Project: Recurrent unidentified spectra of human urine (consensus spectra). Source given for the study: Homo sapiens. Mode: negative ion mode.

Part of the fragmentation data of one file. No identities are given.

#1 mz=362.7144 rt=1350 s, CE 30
+++, above 33% of base peak | 362.714
++, 8-33% | 126.904
+, below 8% | 79.956, 96.959, 158.938, 164.926, 202.928, 255.232

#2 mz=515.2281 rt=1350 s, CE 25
+++, above 33% of base peak | 447.239
++, 8-33% | 515.227
+, below 8% | 113.024, 174.956, 242.944, 448.243

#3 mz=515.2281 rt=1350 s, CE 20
+++, above 33% of base peak | 447.239, 515.227
+, below 8% | 174.956, 242.944, 310.858, 310.931, 448.242

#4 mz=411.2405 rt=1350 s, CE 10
+++, above 33% of base peak | 411.239
+, below 8% | 113.024, 175.024, 207.918, 274.903, 275.906, 342.891

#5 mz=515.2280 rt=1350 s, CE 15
+++, above 33% of base peak | 447.239, 515.227
+, below 8% | 174.956, 242.944, 310.858, 310.931, 378.918, 448.243

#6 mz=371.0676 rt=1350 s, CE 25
+++, above 33% of base peak | 149.010, 223.028
++, 8-33% | 89.043, 166.924
+, below 8% | 91.022, 134.865, 145.931, 174.956, 226.923, 234.912, 303.200, 339.004, 355.035, 371.067

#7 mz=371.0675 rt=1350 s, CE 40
+++, above 33% of base peak | 223.028
++, 8-33% | 89.043, 149.010
+, below 8% | 93.001, 101.940, 138.929, 145.931, 146.961, 166.924, 174.956, 339.004

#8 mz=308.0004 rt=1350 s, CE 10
+++, above 33% of base peak | 308.000
+, below 8% | 217.860, 228.043, 262.003, 263.866

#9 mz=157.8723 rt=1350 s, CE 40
+++, above 33% of base peak | 57.976
+, below 8% | 59.971, 74.025, 99.926, 116.072, 157.872

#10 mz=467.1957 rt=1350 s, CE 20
+++, above 33% of base peak | 467.195
++, 8-33% | 387.108
+, below 8% | 80.964, 243.123, 307.085, 372.085, 385.223, 386.226, 388.111, 398.226

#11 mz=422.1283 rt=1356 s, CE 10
+++, above 33% of base peak | 422.128
+, below 8% | 354.101

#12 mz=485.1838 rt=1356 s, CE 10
+++, above 33% of base peak | 485.182
+, below 8% | 485.275, 485.313

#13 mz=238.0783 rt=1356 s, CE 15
+++, above 33% of base peak | 238.078
+, below 8% | 96.960, 102.957, 112.985, 139.908, 144.871, 147.935, 178.051, 209.801

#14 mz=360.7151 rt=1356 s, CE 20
+++, above 33% of base peak | 360.714
+, below 8% | 126.904, 293.178

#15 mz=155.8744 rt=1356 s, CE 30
+++, above 33% of base peak | 57.975
++, 8-33% | 155.874
+, below 8% | 61.988, 66.994, 85.004, 110.984

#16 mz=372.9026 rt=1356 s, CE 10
+++, above 33% of base peak | 304.914
+, below 8% | 174.956, 236.908, 278.915, 304.826, 305.824, 372.902

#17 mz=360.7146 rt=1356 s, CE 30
+++, above 33% of base peak | 360.714
++, 8-33% | 126.904
+, below 8% | 79.956

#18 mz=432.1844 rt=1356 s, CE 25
+++, above 33% of base peak | 184.005
+, below 8% | 102.986, 303.140, 432.183

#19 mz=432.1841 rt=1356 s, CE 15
+++, above 33% of base peak | 184.005, 432.183
+, below 8% | 228.903, 296.889, 303.140

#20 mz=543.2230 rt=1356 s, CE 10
+++, above 33% of base peak | 543.222
+, below 8% | 175.024, 367.189, 475.234

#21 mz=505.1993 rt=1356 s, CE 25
+++, above 33% of base peak | 447.239, 505.198
++, 8-33% | 164.927, 174.956, 232.915
+, below 8% | 113.024, 170.871, 242.943, 270.778, 300.902, 329.212

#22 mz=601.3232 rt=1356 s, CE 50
+++, above 33% of base peak | 125.096, 187.096
++, 8-33% | 78.957, 96.959, 261.134
+, below 8% | 97.064, 123.080, 126.099, 152.994, 188.099, 201.112, 241.011, 284.268, 481.282

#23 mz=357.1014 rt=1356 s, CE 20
+++, above 33% of base peak | 357.101
+, below 8% | 79.956, 243.033

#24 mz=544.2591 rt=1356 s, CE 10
+++, above 33% of base peak | 544.258
+, below 8% | 498.308, 499.311

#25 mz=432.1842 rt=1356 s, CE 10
+++, above 33% of base peak | 432.183
++, 8-33% | 184.005
+, below 8% | 296.890

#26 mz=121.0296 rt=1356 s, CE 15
+++, above 33% of base peak | 121.029
+, below 8% | 93.034

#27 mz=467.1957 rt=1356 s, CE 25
+++, above 33% of base peak | 467.195
++, 8-33% | 80.964, 243.123, 307.085, 385.223, 387.108
+, below 8% | 71.013, 113.023, 244.127, 308.089, 372.085, 386.226, 388.112, 398.227

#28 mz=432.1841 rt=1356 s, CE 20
+++, above 33% of base peak | 184.005
++, 8-33% | 432.183
+, below 8% | 102.986, 303.140

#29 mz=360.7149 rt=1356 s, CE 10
+++, above 33% of base peak | 360.715
+, below 8% | 291.883

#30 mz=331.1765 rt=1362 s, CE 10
+++, above 33% of base peak | 331.176
+, below 8% | 194.924, 263.103

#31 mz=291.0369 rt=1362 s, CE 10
+++, above 33% of base peak | 291.036
+, below 8% | 245.078

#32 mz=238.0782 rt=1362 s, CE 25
+++, above 33% of base peak | 96.960, 238.078
+, below 8% | 102.957, 112.985, 139.908, 144.871, 178.051

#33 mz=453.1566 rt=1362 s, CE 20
+++, above 33% of base peak | 385.168
++, 8-33% | 386.172, 453.155
+, below 8% | 112.984, 373.092, 384.156

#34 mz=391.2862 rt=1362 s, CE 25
+++, above 33% of base peak | 391.285
+, below 8% | 174.956

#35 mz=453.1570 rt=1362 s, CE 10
+++, above 33% of base peak | 453.156
++, 8-33% | 385.169
+, below 8% | 248.960, 304.914, 316.947, 386.172

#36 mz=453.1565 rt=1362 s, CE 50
+++, above 33% of base peak | 96.959, 385.168
++, 8-33% | 386.172
+, below 8% | 79.956, 80.964, 85.028, 112.984, 209.079, 343.045

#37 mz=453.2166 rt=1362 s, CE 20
+++, above 33% of base peak | 453.216
++, 8-33% | 80.964
+, below 8% | 373.092, 374.096, 385.169, 386.172

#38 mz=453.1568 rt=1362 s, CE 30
+++, above 33% of base peak | 385.168
++, 8-33% | 386.172
+, below 8% | 112.984, 373.092

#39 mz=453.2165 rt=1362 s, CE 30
+++, above 33% of base peak | 80.964, 453.216
++, 8-33% | 385.169
+, below 8% | 243.123, 307.085, 373.092, 374.096, 386.172

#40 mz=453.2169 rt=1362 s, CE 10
+++, above 33% of base peak | 453.216
+, below 8% | 385.169

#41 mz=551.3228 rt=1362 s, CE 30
+++, above 33% of base peak | 551.322
++, 8-33% | 376.216
+, below 8% | 75.007, 85.028, 113.023, 116.927, 175.023, 278.914, 374.199, 375.203, 375.290, 483.296, 489.321, 533.312

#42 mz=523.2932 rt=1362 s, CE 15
+++, above 33% of base peak | 523.292
+, below 8% | 304.914

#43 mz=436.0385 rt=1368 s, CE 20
+++, above 33% of base peak | 436.038
+, below 8% | 152.995, 164.917, 352.086, 356.081, 357.098, 369.173, 378.099, 408.043

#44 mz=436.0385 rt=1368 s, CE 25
+++, above 33% of base peak | 164.917, 436.038
++, 8-33% | 356.081
+, below 8% | 79.956, 152.995, 242.997, 328.086, 352.086, 357.083, 357.099, 369.174, 378.099, 391.040, 408.043

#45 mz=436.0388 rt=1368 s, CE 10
+++, above 33% of base peak | 436.038
+, below 8% | 352.086

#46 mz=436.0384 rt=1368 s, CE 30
+++, above 33% of base peak | 164.917, 356.081, 436.038
++, 8-33% | 369.174
+, below 8% | 79.956, 152.995, 242.997, 272.128, 328.086, 357.082, 357.100, 378.099, 391.040, 408.043

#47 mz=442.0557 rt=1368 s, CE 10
+++, above 33% of base peak | 374.068, 442.055
+, below 8% | 306.918, 362.025, 362.099, 375.071

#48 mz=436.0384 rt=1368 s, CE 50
+++, above 33% of base peak | 136.922, 164.917, 328.086
++, 8-33% | 79.956, 215.002, 245.012, 356.081
+, below 8% | 96.959, 242.997, 272.128, 327.050, 329.089, 357.083, 369.174

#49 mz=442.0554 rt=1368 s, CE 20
+++, above 33% of base peak | 374.067
++, 8-33% | 375.071
+, below 8% | 362.025, 362.098, 383.152, 385.169, 442.054

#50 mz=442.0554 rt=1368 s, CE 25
+++, above 33% of base peak | 374.067
++, 8-33% | 79.956, 375.071
+, below 8% | 164.917, 362.025, 362.098, 363.027, 383.153, 385.169

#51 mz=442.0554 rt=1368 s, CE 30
+++, above 33% of base peak | 79.956, 374.067
++, 8-33% | 375.071, 385.169
+, below 8% | 96.959, 164.917, 166.912, 271.121, 362.025, 362.098, 363.027, 383.153

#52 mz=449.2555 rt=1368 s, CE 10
+++, above 33% of base peak | 449.254
+, below 8% | 449.133

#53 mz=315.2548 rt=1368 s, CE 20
+++, above 33% of base peak | 315.254
+, below 8% | 297.243

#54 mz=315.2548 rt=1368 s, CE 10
+++, above 33% of base peak | 315.254
+, below 8% | 314.727, 315.127, 315.162

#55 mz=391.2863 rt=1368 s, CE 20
+++, above 33% of base peak | 391.285
+, below 8% | 174.956

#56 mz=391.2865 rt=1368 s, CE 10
+++, above 33% of base peak | 391.285
+, below 8% | 322.887

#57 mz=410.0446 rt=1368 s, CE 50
+++, above 33% of base peak | 96.959, 272.129
++, 8-33% | 79.956, 273.132
+, below 8% | 75.008, 85.029, 146.036, 159.044, 187.039, 207.102

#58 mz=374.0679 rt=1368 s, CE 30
+++, above 33% of base peak | 79.956
++, 8-33% | 374.068
+, below 8% | 271.121, 330.064

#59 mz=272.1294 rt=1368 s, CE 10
+++, above 33% of base peak | 272.129
+, below 8% | 271.122

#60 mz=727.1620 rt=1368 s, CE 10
+++, above 33% of base peak | 727.161
++, 8-33% | 352.085
+, below 8% | 353.089

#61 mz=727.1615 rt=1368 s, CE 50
+++, above 33% of base peak | 272.128
++, 8-33% | 273.131
+, below 8% | 79.956, 146.036, 159.044, 187.038, 352.085

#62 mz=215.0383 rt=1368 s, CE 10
+++, above 33% of base peak | 215.038
+, below 8% | 79.957, 125.873, 135.081

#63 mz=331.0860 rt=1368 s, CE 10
+++, above 33% of base peak | 331.086
++, 8-33% | 331.175
+, below 8% | 330.064, 330.180, 330.840, 330.982, 331.267

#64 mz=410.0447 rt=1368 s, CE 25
+++, above 33% of base peak | 352.086
++, 8-33% | 96.959, 272.129, 353.089, 374.068
+, below 8% | 79.956, 113.023, 152.995, 273.132, 330.079, 346.059, 364.022, 366.056, 375.071

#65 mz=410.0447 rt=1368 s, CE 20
+++, above 33% of base peak | 352.086
++, 8-33% | 353.089, 374.068
+, below 8% | 96.959, 152.995, 272.129, 346.059, 364.022, 375.071, 410.040

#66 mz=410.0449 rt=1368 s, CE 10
+++, above 33% of base peak | 352.086, 410.045
++, 8-33% | 353.089, 374.068
+, below 8% | 96.959, 342.824, 346.059, 375.071

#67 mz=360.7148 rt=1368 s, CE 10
+++, above 33% of base peak | 360.715
+, below 8% | 351.078, 352.083

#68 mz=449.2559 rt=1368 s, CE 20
+++, above 33% of base peak | 449.255
+, below 8% | 75.008, 113.024, 262.976, 282.982, 351.164

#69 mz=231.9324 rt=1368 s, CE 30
+++, above 33% of base peak | 84.938, 96.960, 99.926, 100.934, 115.921, 116.928, 129.936, 142.944, 186.934
++, 8-33% | 79.957, 126.905, 136.932, 157.931, 175.942

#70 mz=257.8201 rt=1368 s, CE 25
+++, above 33% of base peak | 219.845, 221.842
+, below 8% | 126.905, 145.941, 151.923, 166.960, 182.954, 210.950, 211.950, 211.987, 213.149, 224.062, 228.961, 257.819

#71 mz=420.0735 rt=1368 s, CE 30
+++, above 33% of base peak | 272.129, 352.086
++, 8-33% | 79.956, 273.132, 353.089, 374.068
+, below 8% | 80.964, 96.959, 113.023, 283.264, 331.087, 340.103, 341.104, 375.071

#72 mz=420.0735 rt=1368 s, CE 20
+++, above 33% of base peak | 352.086, 374.068
++, 8-33% | 353.089
+, below 8% | 272.129, 283.263, 340.103, 375.071

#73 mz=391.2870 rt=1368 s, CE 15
+++, above 33% of base peak | 391.286
+, below 8% | 174.956, 276.882, 279.895, 322.887

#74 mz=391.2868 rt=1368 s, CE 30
+++, above 33% of base peak | 391.286
+, below 8% | 174.956, 345.280

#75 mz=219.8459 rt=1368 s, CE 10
+++, above 33% of base peak | 219.846
+, below 8% | 129.867, 175.862

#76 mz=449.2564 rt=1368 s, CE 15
+++, above 33% of base peak | 449.255
+, below 8% | 262.976, 282.982, 312.858, 313.856, 351.164

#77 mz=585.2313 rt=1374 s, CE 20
+++, above 33% of base peak | 449.255, 517.242
+, below 8% | 312.857, 313.856, 585.231

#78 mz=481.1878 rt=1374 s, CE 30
+++, above 33% of base peak | 413.200
++, 8-33% | 414.203
+, below 8% | 96.959, 255.232

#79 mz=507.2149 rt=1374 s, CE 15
+++, above 33% of base peak | 507.214
+, below 8% | 449.255

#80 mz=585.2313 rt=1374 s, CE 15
+++, above 33% of base peak | 517.242
++, 8-33% | 449.255, 585.230
+, below 8% | 312.858

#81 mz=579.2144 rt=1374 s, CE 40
+++, above 33% of base peak | 142.966, 170.961, 174.956, 213.980, 258.978, 533.207
++, 8-33% | 102.957, 118.966, 156.982, 168.982, 196.977, 200.972, 401.201
+, below 8% | 112.985

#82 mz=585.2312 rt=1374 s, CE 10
+++, above 33% of base peak | 517.242, 585.230
++, 8-33% | 449.255

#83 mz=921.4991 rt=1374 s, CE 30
+++, above 33% of base peak | 449.254
+, below 8% | 75.007, 85.028, 113.023, 431.243, 450.257, 921.497

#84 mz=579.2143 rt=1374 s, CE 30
+++, above 33% of base peak | 533.207
++, 8-33% | 174.956, 258.977
+, below 8% | 102.957, 112.985, 142.966, 156.982, 170.961, 196.977, 213.980, 238.932, 579.213

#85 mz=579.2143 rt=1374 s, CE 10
+++, above 33% of base peak | 579.213
+, below 8% | 306.919, 374.906, 442.894, 533.207

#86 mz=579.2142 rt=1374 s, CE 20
+++, above 33% of base peak | 533.207, 579.213
+, below 8% | 102.956, 238.932, 258.978, 304.914, 306.919

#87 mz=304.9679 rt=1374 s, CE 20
+++, above 33% of base peak | 126.904, 304.968
++, 8-33% | 174.956
+, below 8% | 146.960, 261.979, 276.973

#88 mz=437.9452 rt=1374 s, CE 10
+++, above 33% of base peak | 437.944
+, below 8% | 301.922

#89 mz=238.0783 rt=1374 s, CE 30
+++, above 33% of base peak | 96.960
++, 8-33% | 238.078
+, below 8% | 102.957, 134.061, 139.908, 144.871, 178.051, 194.082

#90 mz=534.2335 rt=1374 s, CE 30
+++, above 33% of base peak | 449.255, 534.234
++, 8-33% | 61.988
+, below 8% | 75.009, 85.029, 113.024, 142.966, 170.961, 174.956, 258.978, 259.981, 431.244, 450.258

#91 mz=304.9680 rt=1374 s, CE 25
+++, above 33% of base peak | 126.904, 304.968
++, 8-33% | 174.956
+, below 8% | 146.960, 261.979, 276.973
